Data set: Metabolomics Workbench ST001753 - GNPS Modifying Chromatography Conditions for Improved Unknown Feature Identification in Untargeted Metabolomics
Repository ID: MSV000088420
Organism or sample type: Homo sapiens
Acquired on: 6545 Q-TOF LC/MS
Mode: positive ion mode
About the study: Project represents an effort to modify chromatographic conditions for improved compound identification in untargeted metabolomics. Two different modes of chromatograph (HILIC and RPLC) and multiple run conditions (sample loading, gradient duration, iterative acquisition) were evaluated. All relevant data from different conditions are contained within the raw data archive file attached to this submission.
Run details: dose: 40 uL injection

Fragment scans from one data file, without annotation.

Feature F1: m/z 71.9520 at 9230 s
71.951 <100>; 44.050 <56>; 57.058 <15>; 42.040 <13>; 55.958 <13>; 56.012 <8>; 56.335 <7>; 55.934 <4>

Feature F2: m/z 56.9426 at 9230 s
55.935 <100>; 56.050 <19>; 56.941 <18>; 56.964 <16>; 55.962 <1>

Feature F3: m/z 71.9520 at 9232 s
71.952 <100>; 44.050 <46>; 42.034 <36>; 55.934 <12>; 57.058 <8>; 55.957 <3>; 70.065 <2>

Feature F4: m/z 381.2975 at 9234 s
381.296 <100>; 140.998 <23>; 109.064 <21>; 226.280 <20>; 46.065 <20>; 97.099 <20>; 138.985 <20>; 342.879 <19>; 252.106 <18>; 323.219 <14>; 137.093 <14>; 301.171 <14>; 230.880 <13>; 307.245 <13>; 349.269 <13>; 291.092 <12>; 64.977 <12>; 99.989 <10>; 121.063 <8>; 340.217 <8>; 338.386 <6>; 333.048 <6>; 249.957 <6>; 117.954 <5>; 47.070 <4>; 295.196 <4>; 227.826 <4>; 97.064 <3>

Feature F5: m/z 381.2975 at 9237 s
381.296 <100>; 73.040 <18>; 67.052 <15>; 278.213 <13>; 292.307 <13>; 235.967 <9>; 164.108 <8>; 126.946 <7>; 236.996 <7>; 281.083 <7>; 212.914 <6>; 221.011 <6>; 84.959 <5>; 80.946 <4>; 233.954 <4>; 231.081 <4>; 285.793 <4>; 260.978 <4>; 303.135 <3>; 334.947 <3>; 115.957 <3>; 336.368 <3>; 175.107 <3>; 235.025 <2>; 308.719 <2>; 338.884 <2>; 340.199 <2>; 189.000 <2>

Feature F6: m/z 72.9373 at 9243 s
72.937 <100>; 55.935 <64>; 45.034 <18>

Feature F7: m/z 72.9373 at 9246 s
55.935 <100>; 72.937 <97>; 45.034 <26>

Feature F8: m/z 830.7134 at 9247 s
830.711 <100>; 400.369 <14>; 415.356 <8>; 299.129 <4>; 301.142 <4>; 431.347 <3>; 205.082 <3>; 175.112 <3>; 135.081 <3>; 564.407 <2>; 95.086 <2>; 203.104 <2>; 191.106 <1>; 165.159 <1>; 72.088 <1>; 222.101 <1>; 206.015 <1>; 300.126 <1>; 281.113 <1>; 825.545 <1>; 730.588 <1>; 552.407 <1>; 151.072 <1>; 549.390 <1>; 300.219 <1>; 289.214 <1>; 255.137 <1>; 551.404 <1>

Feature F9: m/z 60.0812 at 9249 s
44.050 <100>; 60.081 <23>; 45.058 <20>; 43.018 <6>; 43.030 <4>

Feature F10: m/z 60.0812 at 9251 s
44.050 <100>; 45.058 <29>; 60.081 <16>; 43.030 <8>

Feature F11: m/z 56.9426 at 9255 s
56.941 <100>; 41.040 <10>; 43.017 <8>

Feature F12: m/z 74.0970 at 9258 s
46.065 <100>; 44.050 <28>; 74.096 <19>; 45.058 <5>

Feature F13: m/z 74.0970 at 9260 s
46.065 <100>; 44.050 <32>; 74.097 <16>

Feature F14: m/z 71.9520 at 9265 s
71.952 <100>; 44.050 <36>; 42.034 <11>; 57.056 <10>; 55.955 <3>; 40.171 <2>; 70.066 <2>

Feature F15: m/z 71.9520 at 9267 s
71.952 <100>; 44.050 <43>; 42.034 <15>; 56.049 <9>; 57.057 <4>; 43.053 <3>; 55.958 <3>; 55.933 <3>

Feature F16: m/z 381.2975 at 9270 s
381.295 <100>; 250.950 <20>; 47.063 <20>; 204.894 <17>; 166.004 <14>; 244.945 <13>; 340.199 <8>; 117.961 <7>; 177.053 <6>; 215.177 <6>; 46.064 <6>; 246.860 <5>; 234.876 <4>; 246.079 <4>; 115.956 <4>; 175.146 <4>; 365.255 <4>; 190.894 <3>; 365.302 <3>; 257.000 <2>; 251.005 <2>; 235.094 <2>; 265.272 <1>; 204.932 <1>; 365.326 <1>

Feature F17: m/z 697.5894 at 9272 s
697.587 <100>; 329.243 <15>; 369.346 <2>; 196.096 <2>; 64.977 <2>; 576.923 <1>; 641.090 <1>; 197.151 <1>; 161.131 <1>; 197.097 <1>; 385.203 <1>; 506.941 <1>; 202.063 <1>; 569.703 <1>; 638.393 <1>; 463.794 <1>; 364.218 <1>; 457.138 <1>

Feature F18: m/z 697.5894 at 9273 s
697.587 <100>; 329.243 <13>; 46.066 <2>; 119.085 <2>; 81.071 <2>; 57.071 <1>; 179.178 <1>; 369.342 <1>; 370.355 <1>; 619.367 <1>; 632.893 <1>; 634.629 <1>; 668.345 <1>; 547.006 <1>; 303.224 <1>

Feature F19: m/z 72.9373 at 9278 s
72.937 <100>; 55.934 <84>; 45.033 <15>; 43.018 <11>; 41.038 <6>; 43.043 <5>

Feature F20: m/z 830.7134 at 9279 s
830.712 <100>; 400.372 <13>; 415.359 <3>; 135.080 <3>; 151.074 <3>; 300.130 <2>; 401.368 <2>; 175.111 <2>; 564.422 <1>; 552.408 <1>; 191.104 <1>; 299.128 <1>; 285.110 <1>; 109.101 <1>; 126.136 <1>; 286.115 <1>; 559.763 <1>; 757.029 <1>; 189.089 <1>; 632.852 <1>; 551.393 <1>; 565.404 <1>; 236.116 <1>; 341.165 <1>; 177.086 <1>; 205.082 <1>; 408.430 <1>; 680.348 <1>

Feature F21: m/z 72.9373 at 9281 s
55.935 <100>; 72.937 <97>; 45.034 <28>; 44.997 <11>; 44.050 <8>; 41.039 <7>; 45.016 <7>; 44.013 <5>

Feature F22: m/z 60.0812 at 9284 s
44.050 <100>; 45.058 <42>; 60.081 <13>; 43.018 <10>; 43.029 <5>

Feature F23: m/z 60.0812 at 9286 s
44.050 <100>; 45.058 <39>; 60.081 <16>; 43.018 <9>

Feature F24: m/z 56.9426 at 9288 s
56.942 <100>; 41.038 <10>; 54.938 <5>; 42.035 <4>

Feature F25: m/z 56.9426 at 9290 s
55.935 <100>; 56.965 <33>; 56.942 <23>; 57.181 <1>; 56.216 <1>; 55.963 <1>

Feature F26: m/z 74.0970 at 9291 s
46.065 <100>; 44.050 <29>; 74.097 <20>

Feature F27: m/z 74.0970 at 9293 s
46.066 <100>; 44.050 <22>; 74.097 <18>; 45.058 <8>

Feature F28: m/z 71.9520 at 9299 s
71.952 <100>; 55.957 <15>; 44.050 <8>; 42.034 <3>; 55.935 <2>; 57.057 <2>; 40.028 <1>

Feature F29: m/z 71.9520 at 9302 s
71.952 <100>; 55.957 <13>; 44.050 <4>; 42.034 <3>; 55.935 <2>; 70.066 <1>; 63.080 <1>

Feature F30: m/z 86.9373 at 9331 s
69.934 <100>; 70.942 <70>; 53.939 <20>; 55.935 <16>; 56.943 <15>; 40.971 <7>
